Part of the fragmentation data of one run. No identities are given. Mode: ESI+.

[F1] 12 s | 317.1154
317.1148(100); 300.2555(7); 300.1622(7); 292.9866(76); 274.9753(50); 264.2342(4); 250.9774(6); 234.0997(5); 232.9612(8); 229.0936(10); 196.9213(7); 151.0487(5); 128.9522(5); 59.0628(10)

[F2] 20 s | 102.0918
60.0800(29); 60.0437(100); 58.0643(2)

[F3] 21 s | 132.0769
115.0822(14); 114.0647(3); 97.0691(3); 90.0508(100); 87.0484(7); 86.0923(50); 72.0780(4); 58.0633(11)

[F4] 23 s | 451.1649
395.0968(11); 368.9033(10); 368.8636(22); 353.1118(9); 338.2160(11); 338.1086(32); 294.8730(50); 292.8770(38); 286.9705(22); 270.8267(30); 268.1033(100); 136.9386(24); 114.8929(31); 112.8954(30)

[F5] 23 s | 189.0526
128.0599(8); 114.8879(100); 112.8899(80); 68.9959(2); 55.0563(11)

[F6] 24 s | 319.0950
317.1165(76); 316.9202(42); 236.9153(20); 234.9154(35); 220.9972(2); 220.9417(39); 220.9019(3); 218.9431(97); 138.9382(100); 136.9398(65)

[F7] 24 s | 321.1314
321.1298(79); 319.1451(11); 319.1001(100); 318.9178(17); 317.1151(40); 316.9209(19); 238.9126(6); 236.9148(19); 234.9175(11); 220.9408(30); 218.9427(39); 140.9379(8); 138.9382(41); 136.9410(7)

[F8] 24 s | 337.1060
337.1046(100); 321.1310(54); 319.1017(34); 318.9159(9); 317.1154(13); 316.9204(7); 238.9128(8); 236.9157(11); 234.9139(4); 220.9408(10); 218.9419(13); 140.9371(6); 138.9371(25); 136.9399(7)

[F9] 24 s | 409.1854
409.1841(87); 337.1036(100); 321.1312(24); 319.0960(24); 317.1126(9); 310.9467(12); 310.8458(21); 238.9109(7); 236.9161(10); 212.9709(19); 212.8687(7); 138.9381(8); 136.9396(14); 114.8930(13)

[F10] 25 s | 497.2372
497.2347(30); 453.2066(29); 429.2177(100); 400.1799(2); 398.9224(9); 341.1664(3); 332.8931(6); 327.1493(5); 316.9191(26); 300.9465(8); 234.9172(13); 218.9423(27); 136.9394(30)

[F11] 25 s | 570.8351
570.8360(22); 497.2313(64); 496.8992(18); 472.8568(24); 453.2120(22); 429.2168(100); 398.9219(12); 332.8943(11); 316.9212(42); 300.9467(13); 292.8745(36); 234.9160(22); 218.9436(38); 136.9401(21)

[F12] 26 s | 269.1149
269.1136(29); 218.9788(5); 218.9434(19); 136.9400(100); 112.8956(2)

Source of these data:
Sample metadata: run type: pooled QC
Study: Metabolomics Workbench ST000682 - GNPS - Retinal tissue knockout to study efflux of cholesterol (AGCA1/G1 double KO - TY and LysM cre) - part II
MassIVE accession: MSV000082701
